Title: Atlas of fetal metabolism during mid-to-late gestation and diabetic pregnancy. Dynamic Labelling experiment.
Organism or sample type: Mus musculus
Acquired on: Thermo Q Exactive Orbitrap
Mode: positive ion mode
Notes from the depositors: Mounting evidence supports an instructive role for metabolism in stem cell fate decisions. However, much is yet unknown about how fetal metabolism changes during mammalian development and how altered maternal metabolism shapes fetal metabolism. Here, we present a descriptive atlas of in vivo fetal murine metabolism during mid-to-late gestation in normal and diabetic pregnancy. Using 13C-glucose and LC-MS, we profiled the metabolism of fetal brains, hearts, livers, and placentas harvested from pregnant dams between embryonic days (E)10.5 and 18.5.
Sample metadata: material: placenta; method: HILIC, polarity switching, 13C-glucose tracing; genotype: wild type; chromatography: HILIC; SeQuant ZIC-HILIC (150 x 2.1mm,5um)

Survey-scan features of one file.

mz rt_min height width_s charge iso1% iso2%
229.199 25.42 3.4e3 48 - - -
151.086 25.42 3.4e3 51 - - -
154.053 25.42 3.0e3 24 - - -
195.137 25.42 2.9e3 62 - - -
132.101 25.42 2.7e3 41 - - -
102.091 25.48 3.0e4 14 - - -
634.818 25.48 5.9e3 171 - - -
771.781 25.48 5.1e3 85 - - -
678.767 25.48 4.4e3 48 - - -
212.105 25.48 4.1e3 28 - - -
138.066 25.48 3.4e3 55 - - -
452.319 25.48 2.9e3 41 - - -
319.894 25.54 5.1e3 68 - - -
124.112 25.54 4.3e3 99 - - -
406.221 25.54 3.4e3 79 - - -
112.051 25.54 3.2e3 21 - - -
262.143 25.54 2.6e3 17 - - -
275.257 25.54 2.5e3 41 - - -
552.388 25.60 2.6e3 31 - - -
128.937 25.65 9.8e3 61 - - -
95.086 25.71 7.1e4 17 - - -
123.091 25.71 3.3e3 89 - - -
539.844 25.71 3.1e3 61 - - -
121.028 25.71 2.6e3 44 - - -
866.756 25.77 4.7e3 85 - - -
157.085 25.77 3.5e3 72 - - -
130.065 25.77 3.5e3 27 - - -
214.028 25.77 3.2e3 51 - - -
388.252 25.83 4.8e3 158 - - -
466.855 25.83 4.8e3 96 - - -
141.138 25.83 3.0e3 17 - - -
159.157 25.83 2.4e3 27 - - -
88.040 25.83 2.3e3 17 - - -
910.718 25.88 5.1e3 218 - - -
404.433 25.88 4.9e3 178 - - -
817.716 25.88 3.6e3 28 - - -
78.956 25.88 2.5e3 24 - - -
230.247 25.94 2.2e4 38 1 18 -
213.036 25.94 3.6e3 79 - - -
188.175 25.94 3.4e3 78 - - -
314.304 25.94 3.0e3 51 - - -
462.818 25.94 2.6e3 34 - - -
95.086 26.00 7.5e4 20 - - -
90.092 26.00 3.9e4 68 - - -
605.790 26.00 1.2e4 167 - - -
234.929 26.00 9.6e3 68 - - -
793.763 26.00 6.2e3 86 - - -
835.754 26.00 4.9e3 102 - - -
623.827 26.00 4.6e3 146 - - -
188.026 26.00 3.5e3 48 - - -
124.039 26.00 3.4e3 38 - - -
214.179 26.00 3.1e3 31 - - -
315.252 26.00 3.1e3 24 - - -
488.415 26.00 2.5e3 21 - - -
112.108 26.05 2.7e4 79 - - -
583.808 26.05 1.0e4 208 - - -
81.045 26.05 4.4e3 270 - - -
103.087 26.05 4.0e3 257 - - -
593.805 26.05 4.0e3 68 - - -
208.933 26.05 2.9e3 20 - - -
425.866 26.11 3.8e3 92 - - -
404.885 26.11 3.0e3 27 - - -
253.922 26.11 2.8e3 24 - - -
112.114 26.16 7.8e4 14 - - -
128.948 26.16 7.5e4 68 - - -
815.745 26.16 4.7e3 181 - - -
141.102 26.16 4.1e3 175 - - -
212.164 26.16 3.1e3 31 - - -
570.455 26.16 3.1e3 24 - - -
488.837 26.23 9.7e3 126 - - -
509.848 26.23 3.7e3 17 - - -
445.118 26.23 3.6e3 164 - - -
252.996 26.23 3.4e3 41 - - -
105.074 26.23 3.3e3 24 - - -
101.071 26.23 2.8e3 55 - - -
128.937 26.28 1.1e4 75 - - -
678.779 26.28 4.3e3 24 - - -
133.086 26.28 3.8e3 14 - - -
886.763 26.28 3.0e3 44 - - -
229.199 26.28 2.5e3 31 - - -
603.818 26.34 9.0e3 164 - - -
112.076 26.34 8.0e3 31 - - -
274.924 26.34 7.4e3 41 - - -
427.003 26.34 3.5e3 44 - - -
173.136 26.34 3.5e3 44 - - -
396.847 26.34 3.1e3 58 - - -
98.984 26.34 3.0e3 68 - - -
91.054 26.40 2.5e4 14 - - -
463.952 26.40 4.0e3 41 - - -
169.979 26.40 3.3e3 69 - - -
198.185 26.40 2.9e3 24 - - -
572.802 26.45 7.4e3 51 - - -
762.763 26.45 5.6e3 136 - - -
835.755 26.45 4.3e3 24 - - -
234.929 26.51 9.5e3 44 - - -
204.122 26.51 4.6e3 38 - - -
700.764 26.51 3.7e3 164 - - -
272.257 26.51 3.0e3 27 - - -
216.080 26.51 2.8e3 31 - - -
88.040 26.51 2.8e3 34 - - -
88.022 26.51 2.5e3 31 - - -
128.931 26.56 5.6e3 126 - - -
554.812 26.56 5.0e3 106 - - -
323.902 26.56 3.9e3 27 - - -
392.286 26.56 3.8e3 58 - - -
200.201 26.56 3.2e3 21 - - -
195.137 26.56 3.0e3 27 - - -
571.848 26.56 3.0e3 31 - - -
202.216 26.62 8.2e3 31 - - -
773.754 26.62 4.9e3 48 - - -
802.781 26.62 4.0e3 86 - - -
526.881 26.62 3.9e3 181 - - -
509.848 26.62 3.5e3 28 - - -
593.828 26.62 3.4e3 85 - - -
153.138 26.62 3.3e3 38 - - -
215.164 26.62 2.9e3 58 - - -
128.969 26.68 1.3e4 51 - - -
795.736 26.68 4.9e3 31 - - -
718.800 26.68 4.9e3 174 - - -
446.425 26.68 3.3e3 126 - - -
721.775 26.68 3.0e3 82 - - -
112.130 26.68 2.5e3 31 - - -
88.076 26.74 9.1e4 14 - - -
112.108 26.74 3.0e4 55 - - -
573.949 26.74 3.2e3 133 - - -
95.086 26.79 7.8e4 69 - - -
304.299 26.79 5.5e3 24 - - -
824.763 26.79 4.2e3 206 - - -
401.247 26.79 3.5e3 27 - - -
908.745 26.79 3.4e3 34 - - -
124.112 26.79 2.8e3 14 - - -
185.153 26.79 2.8e3 38 - - -
128.948 26.85 8.3e4 72 - - -
102.091 26.85 3.1e4 129 - - -
689.772 26.85 5.1e3 174 - - -
125.059 26.85 4.6e3 75 - - -
187.107 26.85 3.2e3 31 - - -
656.800 26.91 1.1e4 51 - - -
678.779 26.91 4.7e3 17 - - -
124.075 26.91 4.4e3 34 - - -
447.346 26.91 4.1e3 112 - - -
101.071 26.91 3.9e3 28 - - -
88.076 26.96 8.7e4 27 - - -
837.725 26.96 4.2e3 54 - - -
115.050 26.96 3.4e3 68 - - -
438.377 26.96 3.3e3 181 - - -
554.813 26.96 3.3e3 17 - - -
274.889 26.96 3.0e3 13 - - -
130.159 27.02 6.6e4 100 - - -
234.928 27.02 9.5e3 44 - - -
932.700 27.02 5.9e3 65 - - -
637.793 27.02 3.9e3 37 - - -
319.894 27.02 3.9e3 75 - - -
223.169 27.02 2.8e3 31 - - -
280.263 27.02 2.6e3 24 - - -
404.433 27.08 4.5e3 47 - - -
215.094 27.08 4.3e3 37 - - -
117.070 27.08 3.0e3 17 - - -
121.028 27.08 2.7e3 34 - - -
112.109 27.14 3.2e4 34 - - -
112.108 27.14 3.0e4 95 - - -
72.045 27.19 3.2e3 136 - - -
121.105 27.25 3.5e3 23 - - -
101.079 27.25 2.8e3 92 - - -
212.084 27.31 6.3e3 34 - - -
539.845 27.31 3.3e3 37 - - -
103.095 27.31 2.8e3 48 - - -
361.032 27.36 4.6e3 250 - - -
531.830 27.36 3.5e3 55 - - -
214.028 27.36 3.0e3 17 - - -
130.159 27.42 7.3e4 23 - - -
95.086 27.48 8.1e4 37 - - -
645.809 27.48 6.5e3 195 - - -
91.095 27.48 3.1e3 44 - - -
237.184 27.48 2.6e3 30 - - -
88.076 27.58 8.4e4 23 - - -
112.101 27.64 3.6e3 44 - - -
